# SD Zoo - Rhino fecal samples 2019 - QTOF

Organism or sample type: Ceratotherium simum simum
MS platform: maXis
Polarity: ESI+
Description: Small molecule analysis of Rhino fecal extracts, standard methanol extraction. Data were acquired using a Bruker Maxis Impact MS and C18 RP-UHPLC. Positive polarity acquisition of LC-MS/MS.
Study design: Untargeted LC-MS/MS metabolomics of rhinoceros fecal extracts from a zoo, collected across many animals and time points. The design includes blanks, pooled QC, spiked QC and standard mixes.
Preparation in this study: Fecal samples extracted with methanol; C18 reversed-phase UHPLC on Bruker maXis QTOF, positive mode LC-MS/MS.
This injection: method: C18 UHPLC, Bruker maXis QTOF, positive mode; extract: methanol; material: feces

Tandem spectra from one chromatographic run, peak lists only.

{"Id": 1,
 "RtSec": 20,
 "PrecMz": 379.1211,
 "mz_values": [97.028, 98.975, 112.051, 136.063, 137.046, 138.048, 150.097, 152.104, 153.041, 192.980, 200.128, 206.046, 207.034, 210.997, 245.062, 325.139, 347.092, 379.119],
 "intensity_values": [51, 52, 100, 61, 999, 58, 90, 52, 127, 51, 56, 54, 60, 56, 60, 115, 58, 55]}

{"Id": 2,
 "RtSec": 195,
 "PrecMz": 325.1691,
 "mz_values": [123.045, 123.119, 135.081, 136.075, 145.100, 147.085, 159.080, 164.071, 165.075, 179.070, 181.110, 182.081, 182.120, 199.083, 209.059, 217.053, 235.077, 237.097, 249.055, 265.105, 288.159, 305.139, 306.169, 307.147, 323.151],
 "intensity_values": [62, 51, 40, 297, 52, 41, 42, 999, 55, 47, 39, 105, 46, 41, 41, 40, 40, 40, 57, 67, 46, 60, 57, 73, 164]}

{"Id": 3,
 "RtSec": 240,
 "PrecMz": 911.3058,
 "mz_values": [107.050, 199.077, 215.074, 229.087, 230.089, 255.068, 256.071, 267.065, 347.115, 349.109, 361.109, 362.108, 363.115, 455.147, 456.160, 481.125, 495.139, 589.182, 590.195, 599.177, 600.176, 601.190, 629.181, 655.151, 693.223, 723.213, 817.263, 818.262],
 "intensity_values": [103, 78, 61, 999, 155, 91, 40, 38, 39, 226, 367, 63, 36, 64, 47, 35, 48, 49, 67, 41, 38, 41, 60, 35, 45, 65, 44, 38]}

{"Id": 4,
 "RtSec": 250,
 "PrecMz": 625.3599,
 "mz_values": [331.955, 344.174, 393.972, 413.979, 415.974, 455.988, 468.250, 469.256, 475.997, 477.989, 540.006, 541.010, 558.017, 593.334, 594.337, 622.029, 623.033],
 "intensity_values": [26, 56, 28, 24, 20, 27, 119, 43, 47, 49, 117, 32, 40, 78, 30, 999, 216]}

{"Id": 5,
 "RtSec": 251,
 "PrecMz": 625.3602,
 "mz_values": [343.167, 344.175, 393.970, 413.978, 455.989, 468.249, 469.255, 475.995, 477.992, 540.007, 541.011, 558.018, 593.333, 594.340, 622.030, 623.032],
 "intensity_values": [21, 88, 31, 23, 29, 161, 73, 37, 57, 133, 27, 51, 127, 41, 999, 253]}

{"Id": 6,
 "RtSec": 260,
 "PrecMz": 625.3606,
 "mz_values": [393.974, 415.972, 455.989, 468.250, 475.994, 477.989, 540.006, 541.010, 558.017, 622.029, 623.031],
 "intensity_values": [28, 21, 23, 23, 27, 47, 112, 27, 48, 999, 228]}

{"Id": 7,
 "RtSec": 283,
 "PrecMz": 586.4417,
 "mz_values": [115.075, 123.044, 137.059, 140.146, 142.124, 165.130, 181.084, 199.184, 200.184, 209.071, 213.089, 221.118, 239.088, 244.244, 272.230, 286.249, 289.134, 313.099, 422.356, 439.360, 508.414, 509.416, 526.421, 527.424, 568.432, 583.449, 584.459, 586.443],
 "intensity_values": [34, 40, 81, 56, 226, 32, 36, 50, 36, 38, 36, 37, 35, 55, 68, 51, 32, 39, 34, 34, 341, 138, 338, 35, 33, 328, 81, 999]}

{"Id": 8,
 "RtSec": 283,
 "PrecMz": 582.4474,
 "mz_values": [114.094, 140.143, 142.124, 149.063, 165.090, 199.181, 215.069, 227.212, 237.107, 244.240, 254.219, 267.122, 270.221, 272.234, 287.110, 295.157, 313.110, 424.256, 508.410, 523.411, 526.423, 565.350, 579.281, 579.363, 580.335, 580.400, 582.448],
 "intensity_values": [38, 42, 183, 39, 33, 127, 37, 82, 55, 39, 82, 36, 39, 193, 33, 40, 33, 42, 131, 42, 86, 39, 39, 90, 48, 41, 999]}

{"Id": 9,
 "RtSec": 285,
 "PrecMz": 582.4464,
 "mz_values": [114.092, 142.125, 147.045, 149.094, 151.116, 195.102, 199.181, 209.080, 211.153, 235.110, 237.112, 257.084, 272.235, 461.125, 508.420, 580.354, 582.449],
 "intensity_values": [164, 261, 63, 59, 55, 62, 68, 64, 98, 86, 77, 57, 124, 55, 55, 74, 999]}

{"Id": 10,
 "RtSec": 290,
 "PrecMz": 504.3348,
 "mz_values": [95.087, 105.072, 121.103, 133.103, 147.119, 149.099, 173.131, 175.146, 187.113, 189.124, 189.168, 199.146, 205.158, 243.171, 247.139, 368.263, 386.264, 387.270, 404.274, 501.311, 502.286, 502.557, 504.332],
 "intensity_values": [36, 37, 30, 36, 47, 46, 33, 50, 30, 30, 41, 31, 31, 31, 32, 40, 61, 32, 60, 40, 45, 32, 999]}

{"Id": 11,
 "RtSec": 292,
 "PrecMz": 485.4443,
 "mz_values": [93.073, 95.087, 107.085, 119.087, 123.081, 159.119, 179.110, 185.166, 191.104, 209.078, 233.117, 235.172, 281.112, 295.157, 302.123, 329.106, 362.339, 380.355, 398.361, 404.363, 467.433, 483.260, 483.309, 485.444],
 "intensity_values": [29, 33, 31, 54, 33, 29, 31, 33, 29, 47, 29, 33, 36, 31, 31, 41, 72, 49, 81, 113, 53, 31, 41, 999]}

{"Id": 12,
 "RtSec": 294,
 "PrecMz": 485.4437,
 "mz_values": [95.090, 107.085, 109.101, 111.084, 119.085, 123.080, 135.118, 138.063, 145.104, 163.078, 173.134, 181.084, 217.124, 217.158, 218.114, 227.084, 296.115, 339.229, 361.357, 362.338, 363.347, 380.359, 398.373, 404.369, 405.367, 468.405, 483.264, 485.442],
 "intensity_values": [31, 31, 38, 34, 46, 43, 32, 39, 40, 40, 42, 47, 35, 34, 32, 36, 35, 40, 36, 121, 45, 44, 38, 129, 45, 65, 37, 999]}
